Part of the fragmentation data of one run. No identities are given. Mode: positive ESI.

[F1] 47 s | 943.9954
303.2204 -> 2.3
420.1667 -> 2.8
431.7663 -> 2.2
520.9669 -> 1.9
552.0133 -> 2.3
557.5666 -> 1.1
715.0682 -> 1.6
794.9985 -> 1.4
848.2855 -> 1.0
901.9128 -> 2.1
943.9970 -> 100.0

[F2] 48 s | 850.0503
227.9306 -> 10.8
234.9611 -> 3.2
235.9674 -> 3.3
236.9515 -> 2.7
237.9659 -> 5.2
246.9187 -> 3.8
278.9708 -> 4.6
291.0859 -> 2.8
295.8615 -> 3.9
299.9279 -> 3.2
319.9298 -> 14.5
325.9114 -> 6.2
327.9746 -> 4.5
348.9727 -> 4.0
388.9827 -> 6.1
392.0080 -> 4.3
431.9557 -> 3.2
432.9499 -> 2.8
433.9388 -> 2.5
449.9481 -> 4.4
470.9729 -> 3.8
481.0025 -> 2.6
524.9503 -> 4.4
544.9773 -> 3.4
563.9837 -> 10.7
583.9850 -> 4.8
657.0054 -> 4.7
675.9760 -> 16.6
676.9804 -> 4.0
695.9704 -> 2.5
807.9335 -> 3.6
807.9973 -> 100.0
808.9936 -> 16.3
809.0120 -> 17.0
810.8487 -> 3.7
850.0467 -> 24.4

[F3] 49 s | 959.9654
122.1542 -> 22.8
260.9804 -> 20.5
321.9309 -> 17.3
445.2192 -> 16.9
469.9193 -> 45.7
503.9891 -> 11.9
543.7991 -> 39.3
566.0031 -> 16.4
679.4622 -> 7.8
741.6816 -> 13.7
767.9709 -> 16.9
789.8096 -> 19.2
805.9642 -> 17.3
825.9663 -> 33.3
887.3488 -> 8.7
957.9788 -> 40.2
958.0140 -> 58.0
959.9544 -> 100.0

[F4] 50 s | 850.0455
151.9403 -> 3.7
155.0029 -> 4.8
173.9971 -> 4.4
175.9885 -> 6.7
215.9684 -> 4.1
228.9077 -> 6.5
234.9576 -> 3.4
245.9391 -> 3.4
247.9379 -> 3.2
268.9333 -> 2.5
281.8058 -> 3.8
299.9150 -> 3.5
329.9760 -> 3.2
338.9290 -> 2.8
339.9491 -> 4.3
368.9762 -> 2.7
419.9818 -> 3.4
451.9518 -> 6.0
471.9501 -> 3.6
500.9964 -> 3.4
543.9497 -> 4.2
543.9853 -> 3.4
554.0078 -> 2.9
563.9791 -> 5.5
593.9823 -> 2.4
675.9819 -> 8.8
693.9897 -> 4.2
695.9766 -> 6.7
696.9941 -> 5.0
785.6940 -> 2.8
806.4256 -> 3.2
807.9234 -> 2.6
807.9982 -> 100.0
808.1448 -> 2.8
808.9962 -> 15.1
850.0448 -> 41.9

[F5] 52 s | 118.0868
101.0190 -> 13.0
118.0844 -> 100.0

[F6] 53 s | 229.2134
97.9663 -> 15.1
103.0759 -> 21.1
125.0986 -> 14.3
186.9584 -> 14.3
204.9638 -> 11.9
205.9724 -> 16.7
212.0956 -> 8.7
212.9714 -> 9.0
229.2130 -> 100.0

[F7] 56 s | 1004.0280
84.9065 -> 6.1
136.9474 -> 2.4
299.9348 -> 5.9
406.7383 -> 1.8
434.9554 -> 3.7
521.3797 -> 7.8
565.9357 -> 5.5
709.2754 -> 6.3
716.3555 -> 3.8
778.2053 -> 5.3
833.8355 -> 2.4
901.9999 -> 3.7
921.9865 -> 7.9
923.0212 -> 3.4
943.8953 -> 4.2
943.9935 -> 100.0
945.0002 -> 26.0
945.1660 -> 9.2
945.9636 -> 4.2

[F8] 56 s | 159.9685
90.9495 -> 13.9
97.9654 -> 19.1
131.9665 -> 11.2
141.0825 -> 22.1
141.9180 -> 24.1
141.9607 -> 4.0
142.0542 -> 12.5
154.0017 -> 20.1
159.9647 -> 100.0

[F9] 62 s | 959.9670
320.1012 -> 8.2
422.2195 -> 24.6
447.9193 -> 29.5
451.1275 -> 16.8
527.8954 -> 6.6
547.6366 -> 4.5
559.9415 -> 10.2
601.9307 -> 28.3
620.0718 -> 16.0
621.9265 -> 4.5
649.4473 -> 16.8
732.7216 -> 18.0
825.9832 -> 14.8
900.4129 -> 9.8
946.0723 -> 11.1
957.9869 -> 47.1
959.9681 -> 100.0

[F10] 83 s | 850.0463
175.9951 -> 6.6
227.9136 -> 3.9
228.9120 -> 3.8
236.9559 -> 6.4
243.9332 -> 4.9
245.9415 -> 4.3
256.9735 -> 4.9
257.9228 -> 4.8
297.9353 -> 4.0
319.9286 -> 10.7
339.9373 -> 5.7
355.9411 -> 4.3
370.9691 -> 8.2
409.9337 -> 3.9
451.9519 -> 9.2
459.9315 -> 3.4
461.9982 -> 3.9
471.9456 -> 4.9
481.9731 -> 3.7
523.9651 -> 4.3
543.9495 -> 4.0
551.9949 -> 3.2
563.9562 -> 8.2
566.9794 -> 6.1
607.2915 -> 3.6
607.9658 -> 3.8
656.0074 -> 9.1
657.9719 -> 3.7
675.9109 -> 3.7
675.9798 -> 26.7
695.9727 -> 4.9
807.9985 -> 100.0
808.0708 -> 3.5
809.0112 -> 16.1
809.0799 -> 4.0
850.0425 -> 56.2

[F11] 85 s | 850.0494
172.9899 -> 4.5
228.9145 -> 2.5
236.9622 -> 3.1
237.9689 -> 2.6
238.9549 -> 3.9
248.9151 -> 5.4
255.9774 -> 2.6
297.9227 -> 1.9
299.9297 -> 2.5
317.9294 -> 2.2
319.9400 -> 2.7
337.9339 -> 2.6
359.9469 -> 3.7
360.9206 -> 2.3
383.9435 -> 3.7
419.9917 -> 5.0
429.9628 -> 2.5
434.9383 -> 2.2
451.9576 -> 3.9
469.9839 -> 3.5
523.9575 -> 6.9
541.9763 -> 2.7
543.9651 -> 1.9
548.4201 -> 2.1
563.9796 -> 3.2
586.9534 -> 2.0
622.2880 -> 2.0
628.9984 -> 2.2
638.4782 -> 3.4
675.9805 -> 10.2
676.9807 -> 4.3
695.0070 -> 2.5
788.0058 -> 2.1
808.0049 -> 100.0
809.0012 -> 20.3
850.0530 -> 41.7

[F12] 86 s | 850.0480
171.0962 -> 3.4
175.9930 -> 7.8
194.0031 -> 4.5
198.9637 -> 2.9
219.7471 -> 3.6
221.9523 -> 4.0
236.9584 -> 3.5
245.9382 -> 3.3
250.9175 -> 4.3
256.9589 -> 3.1
278.9590 -> 4.9
287.9985 -> 3.2
293.9133 -> 3.9
299.9284 -> 5.3
319.9294 -> 9.8
329.9022 -> 3.0
329.9766 -> 3.2
348.9707 -> 4.7
357.9599 -> 3.2
359.9455 -> 3.5
411.9576 -> 3.3
412.9340 -> 3.2
452.9662 -> 3.8
460.9861 -> 3.3
462.9744 -> 3.3
469.9539 -> 3.5
481.9583 -> 3.3
563.9753 -> 8.8
583.9849 -> 3.3
655.9626 -> 3.3
675.9778 -> 7.5
676.0190 -> 6.2
676.9856 -> 3.0
808.0012 -> 100.0
809.0090 -> 13.5
850.0399 -> 25.7

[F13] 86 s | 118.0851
116.9705 -> 13.2
118.0852 -> 100.0

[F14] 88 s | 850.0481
156.9764 -> 3.1
175.9922 -> 5.1
226.9992 -> 2.4
244.9323 -> 4.8
248.9149 -> 6.2
256.9710 -> 3.7
257.1519 -> 3.1
292.9225 -> 3.4
299.9293 -> 3.7
319.9366 -> 3.5
359.9501 -> 8.8
383.9312 -> 2.6
451.9723 -> 2.4
452.9644 -> 4.0
460.9961 -> 2.7
515.9714 -> 2.4
543.9564 -> 11.1
544.9781 -> 3.4
561.9683 -> 3.5
563.9623 -> 6.1
583.9650 -> 2.6
602.3709 -> 3.9
635.9654 -> 3.5
655.9822 -> 8.9
675.2721 -> 5.0
675.9722 -> 9.9
677.0005 -> 4.8
695.9663 -> 3.7
696.0081 -> 3.1
725.5648 -> 2.6
808.0000 -> 100.0
809.0051 -> 27.4
809.9921 -> 2.9
810.9951 -> 2.6
848.0193 -> 2.5
850.0515 -> 29.6

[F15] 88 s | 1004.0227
322.8214 -> 3.7
390.9735 -> 2.5
407.6898 -> 5.0
429.9394 -> 2.8
458.7373 -> 4.1
474.0110 -> 3.2
483.1416 -> 5.4
577.2646 -> 3.0
631.9410 -> 1.8
644.7443 -> 4.8
658.9690 -> 4.0
678.9468 -> 4.3
716.3887 -> 2.9
723.1570 -> 3.1
730.6230 -> 3.2
739.0988 -> 2.0
922.0513 -> 3.6
930.4427 -> 2.2
943.8812 -> 1.3
943.9947 -> 100.0
944.9797 -> 12.1
945.0126 -> 16.8
945.9385 -> 2.9
946.0016 -> 3.3
946.9852 -> 3.6
949.9566 -> 2.9
959.9368 -> 3.8
986.9425 -> 2.4
1000.9434 -> 2.2

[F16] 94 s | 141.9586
83.0196 -> 25.3
97.0627 -> 21.1
113.9636 -> 100.0
114.0339 -> 6.5

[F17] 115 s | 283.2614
121.0991 -> 48.5
163.1416 -> 33.0
195.1717 -> 61.2
217.1930 -> 61.2
219.2084 -> 65.1
220.2207 -> 47.6
223.1978 -> 52.4
237.2132 -> 21.4
238.2227 -> 67.9
241.1145 -> 58.2
243.2252 -> 88.4
247.2427 -> 100.0
249.1842 -> 32.0
265.2461 -> 67.0
266.2852 -> 13.6
281.1351 -> 97.1

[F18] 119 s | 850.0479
184.9754 -> 4.0
225.9336 -> 3.7
228.9059 -> 2.7
232.9228 -> 3.1
245.0131 -> 3.5
245.9369 -> 13.1
257.9519 -> 2.4
319.9359 -> 9.8
339.2135 -> 2.4
342.9504 -> 2.7
355.9073 -> 3.9
359.9410 -> 8.0
360.9655 -> 3.4
370.9740 -> 4.8
391.9199 -> 3.0
399.1029 -> 6.3
424.8689 -> 3.3
430.9466 -> 2.7
431.9458 -> 3.1
431.9662 -> 4.3
432.9337 -> 2.8
461.0039 -> 2.8
471.9502 -> 2.5
472.9554 -> 2.6
479.9883 -> 2.6
543.9297 -> 5.4
543.9628 -> 8.4
583.9851 -> 2.9
609.3577 -> 3.1
655.9602 -> 7.2
675.9670 -> 14.0
790.0125 -> 2.4
808.0051 -> 100.0
809.0155 -> 19.9
809.9795 -> 2.8
850.0407 -> 35.3

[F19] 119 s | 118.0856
95.0170 -> 14.9
99.0334 -> 15.6
118.0837 -> 100.0

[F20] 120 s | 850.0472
173.9939 -> 2.1
208.9595 -> 2.7
221.9495 -> 2.0
225.9385 -> 3.6
227.9275 -> 2.1
236.9536 -> 2.2
250.8011 -> 2.5
255.9675 -> 3.5
267.0076 -> 2.0
268.9142 -> 2.5
299.9294 -> 7.5
313.1517 -> 2.3
319.9317 -> 2.4
320.9198 -> 2.2
340.9706 -> 2.6
359.9471 -> 3.0
450.9479 -> 2.2
451.9447 -> 8.1
472.9554 -> 3.2
523.9529 -> 3.2
533.0207 -> 2.9
543.9575 -> 2.4
563.9586 -> 5.2
566.9388 -> 2.2
568.9950 -> 2.4
585.2760 -> 2.8
628.9743 -> 2.9
655.9796 -> 6.5
656.9816 -> 2.2
675.9730 -> 8.1
720.2260 -> 2.1
807.8307 -> 2.5
807.9993 -> 100.0
809.0085 -> 13.1
810.0031 -> 2.8
850.0444 -> 29.6

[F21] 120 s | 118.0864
99.9500 -> 17.3
118.0863 -> 100.0

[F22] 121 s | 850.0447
227.0031 -> 6.6
236.9713 -> 6.6
245.9377 -> 4.7
248.9100 -> 8.2
263.0149 -> 4.2
291.0751 -> 6.2
297.9293 -> 4.9
299.9323 -> 3.8
313.9730 -> 5.4
320.9261 -> 10.3
328.9709 -> 3.9
348.9877 -> 4.8
361.9270 -> 4.1
369.9361 -> 4.2
369.9774 -> 5.9
431.9422 -> 3.8
431.9680 -> 4.0
432.9287 -> 5.0
433.9483 -> 3.8
451.9575 -> 3.9
471.9579 -> 5.1
500.9427 -> 3.8
524.9614 -> 4.3
543.9537 -> 4.5
583.9504 -> 4.8
583.9808 -> 4.2
610.9844 -> 4.4
618.9600 -> 4.0
675.9912 -> 19.6
676.9810 -> 6.2
696.0071 -> 4.2
696.9823 -> 4.1
790.9681 -> 4.4
808.0058 -> 100.0
809.0118 -> 19.5
809.9936 -> 7.0

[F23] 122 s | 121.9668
84.9603 -> 14.2
95.0831 -> 18.6
103.9551 -> 16.2
105.0754 -> 12.1
121.9649 -> 100.0

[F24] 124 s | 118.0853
117.9583 -> 16.4
118.0868 -> 100.0
118.1221 -> 25.6

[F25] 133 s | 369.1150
82.9458 -> 40.3
113.9608 -> 31.2
147.0636 -> 63.7
167.0753 -> 70.2
191.1396 -> 66.2
223.0955 -> 85.7
244.0545 -> 70.2
307.0158 -> 37.7
317.1960 -> 37.7
329.0033 -> 71.4
342.1598 -> 33.8
346.2342 -> 55.8
347.1977 -> 46.7
351.0648 -> 41.6
351.1765 -> 71.4
364.1980 -> 64.9
367.1799 -> 100.0
367.2733 -> 31.2

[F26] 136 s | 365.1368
162.9874 -> 15.3
167.0772 -> 9.2
206.9347 -> 9.6
225.0625 -> 8.2
235.0674 -> 7.3
241.0780 -> 6.6
281.1635 -> 7.5
300.1901 -> 4.3
305.1696 -> 7.7
307.1890 -> 6.1
315.1917 -> 5.9
318.1434 -> 8.9
320.1528 -> 7.0
335.1279 -> 7.1
337.1678 -> 11.1
340.2089 -> 8.0
341.1752 -> 11.3
345.0855 -> 9.7
345.1322 -> 5.7
361.2141 -> 14.6
363.2528 -> 6.8
365.1349 -> 100.0

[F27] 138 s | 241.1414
91.0564 -> 18.8
95.0811 -> 15.4
115.0757 -> 20.2
123.1207 -> 25.5
124.1175 -> 12.9
127.1118 -> 18.5
170.0943 -> 5.9
181.0824 -> 9.8
183.9090 -> 23.5
216.9177 -> 19.6
241.1402 -> 100.0

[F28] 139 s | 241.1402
95.0889 -> 14.6
97.0672 -> 31.7
111.1193 -> 20.3
117.0933 -> 10.8
143.1048 -> 5.4
179.0022 -> 21.3
179.1820 -> 10.8
200.9455 -> 20.6
223.2085 -> 13.6
241.1390 -> 100.0

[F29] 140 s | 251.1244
110.1061 -> 4.3
135.1208 -> 4.9
139.0729 -> 4.4
190.0551 -> 5.1
191.0419 -> 3.5
223.0435 -> 5.5
228.9621 -> 3.5
229.9878 -> 3.0
232.0047 -> 4.6
234.1617 -> 3.9
251.1277 -> 100.0

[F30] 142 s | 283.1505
125.0567 -> 12.5
135.1149 -> 17.3
139.1429 -> 6.3
173.0970 -> 9.7
195.1788 -> 13.2
199.0948 -> 8.1
199.1716 -> 5.6
211.0251 -> 5.8
217.0135 -> 3.8
222.2245 -> 10.5
223.1388 -> 8.3
225.2189 -> 13.2
235.1957 -> 6.1
237.2160 -> 9.6
243.2264 -> 25.1
257.2435 -> 11.2
259.1107 -> 8.5
260.9956 -> 7.9
261.2390 -> 11.6
263.2407 -> 6.5
264.1350 -> 11.7
265.0616 -> 9.4
265.1496 -> 8.8
265.2186 -> 10.3
266.1573 -> 13.0
281.1404 -> 21.7
283.1493 -> 100.0

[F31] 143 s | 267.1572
143.1131 -> 30.0
178.0549 -> 15.1
191.1724 -> 7.3
205.1544 -> 14.6
221.1072 -> 21.5
225.0486 -> 16.4
230.1972 -> 20.6
237.1083 -> 13.0
245.0889 -> 12.4
249.1072 -> 62.4
249.1371 -> 18.5
250.0691 -> 7.0
250.1088 -> 21.8
250.1470 -> 12.1
265.0905 -> 17.3
267.1554 -> 100.0

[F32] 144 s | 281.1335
97.1022 -> 52.0
109.1031 -> 84.3
111.1142 -> 55.9
112.9707 -> 100.0
135.9652 -> 27.5
163.1438 -> 50.0
179.1437 -> 82.4
189.1597 -> 61.8
212.9887 -> 16.7
223.0440 -> 52.0
223.2069 -> 89.2
225.2194 -> 33.3
238.9641 -> 31.4
247.2326 -> 87.3
265.1358 -> 45.1
279.2146 -> 72.5

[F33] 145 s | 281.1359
111.1158 -> 24.8
127.1447 -> 14.1
135.1120 -> 27.3
179.1038 -> 21.1
207.0325 -> 21.1
223.1181 -> 22.7
226.0383 -> 26.4
237.2237 -> 17.8
242.9822 -> 19.8
246.8861 -> 19.4
247.2425 -> 27.3
263.1228 -> 14.1
265.1484 -> 24.0
273.1395 -> 20.3
279.1271 -> 36.4
281.1326 -> 100.0

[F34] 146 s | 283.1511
135.1149 -> 9.4
149.0960 -> 8.3
153.0542 -> 16.6
155.1407 -> 5.4
183.1399 -> 16.8
193.0914 -> 5.0
199.1733 -> 11.1
207.1698 -> 10.5
225.0577 -> 12.0
237.2237 -> 20.3
244.2259 -> 13.9
247.1451 -> 11.3
247.2329 -> 13.1
259.0259 -> 9.6
265.1411 -> 9.4
265.2579 -> 15.0
281.1325 -> 10.2
281.1953 -> 6.5
283.1485 -> 100.0

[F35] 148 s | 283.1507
97.1020 -> 7.0
100.0477 -> 7.5
106.1064 -> 2.2
121.1042 -> 2.0
123.0770 -> 7.1
135.0824 -> 5.4
141.0894 -> 7.4
159.1380 -> 6.4
179.1069 -> 6.8
185.1552 -> 2.9
193.1912 -> 10.3
199.1663 -> 8.8
207.0672 -> 5.5
222.1162 -> 8.6
225.0771 -> 5.6
225.1194 -> 7.5
227.2042 -> 6.6
233.0460 -> 6.5
238.2312 -> 5.6
243.2231 -> 6.3
247.1420 -> 7.7
250.1555 -> 4.3
265.1454 -> 3.9
266.0329 -> 3.3
281.1195 -> 2.9
283.1487 -> 100.0

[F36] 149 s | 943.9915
205.0531 -> 4.1
291.0826 -> 4.2
310.9556 -> 4.9
423.1248 -> 3.4
426.0447 -> 4.9
444.0910 -> 5.5
467.1631 -> 4.5
476.9764 -> 7.8
483.1832 -> 19.3
485.1794 -> 2.0
498.4894 -> 7.1
499.1595 -> 5.8
545.5645 -> 5.4
561.1950 -> 7.8
580.1949 -> 5.4
581.6409 -> 7.3
585.1474 -> 4.9
597.3104 -> 5.4
641.2064 -> 4.5
666.9877 -> 5.9
725.2060 -> 3.1
781.1941 -> 3.4
799.1254 -> 8.5
921.9843 -> 3.8
937.2560 -> 2.5
943.9904 -> 100.0

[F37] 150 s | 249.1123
111.0798 -> 31.2
141.0699 -> 44.6
153.0716 -> 53.5
159.0817 -> 31.2
173.0638 -> 100.0
178.0654 -> 33.1
188.0715 -> 33.8
189.0085 -> 30.6
201.0523 -> 51.6
204.0745 -> 36.3
206.9853 -> 26.8
223.1003 -> 14.7
231.0975 -> 31.8
231.1216 -> 30.6
233.1206 -> 42.7
246.1064 -> 35.0
247.2123 -> 14.7

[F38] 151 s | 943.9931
275.1996 -> 5.7
297.0357 -> 6.8
373.0140 -> 4.0
412.0974 -> 4.3
421.1303 -> 7.7
474.0706 -> 5.5
482.4673 -> 6.9
483.1805 -> 15.7
484.1810 -> 7.3
485.1847 -> 3.5
524.0723 -> 4.4
558.2159 -> 4.5
605.3151 -> 5.9
608.0522 -> 2.1
634.9373 -> 9.3
644.0117 -> 5.3
653.1801 -> 4.2
718.0433 -> 2.5
901.9955 -> 7.4
940.9963 -> 4.7
943.9937 -> 100.0

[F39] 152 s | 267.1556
85.1028 -> 12.8
115.0725 -> 8.7
137.1328 -> 8.7
163.1434 -> 4.7
189.0907 -> 8.1
192.1089 -> 12.6
201.0898 -> 10.1
204.0700 -> 17.0
209.1188 -> 13.0
218.0935 -> 9.0
219.0065 -> 12.6
245.0970 -> 8.1
247.1451 -> 18.8
249.1114 -> 100.0
249.7635 -> 4.5
250.1146 -> 17.9
251.7531 -> 3.1
265.1368 -> 7.2

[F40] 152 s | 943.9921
303.9961 -> 9.9
307.0163 -> 6.2
335.2586 -> 6.8
345.1605 -> 12.8
362.1013 -> 9.3
382.0698 -> 2.5
383.0799 -> 7.0
384.1231 -> 6.8
423.1315 -> 7.5
441.0353 -> 15.1
447.1871 -> 9.1
450.0782 -> 7.7
478.2388 -> 11.4
479.9769 -> 13.2
483.1831 -> 43.1
484.1765 -> 23.2
484.2267 -> 8.1
521.1401 -> 4.8
552.2368 -> 8.5
578.0969 -> 7.9
591.1703 -> 8.7
602.9879 -> 6.0
607.2156 -> 6.4
669.0803 -> 13.0
789.2631 -> 4.1
811.1727 -> 6.0
847.8922 -> 3.9
943.9980 -> 100.0

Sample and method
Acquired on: maXis
Study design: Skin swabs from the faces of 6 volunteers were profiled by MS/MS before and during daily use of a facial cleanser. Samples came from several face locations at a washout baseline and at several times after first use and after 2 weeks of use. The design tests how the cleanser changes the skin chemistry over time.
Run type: blank
Data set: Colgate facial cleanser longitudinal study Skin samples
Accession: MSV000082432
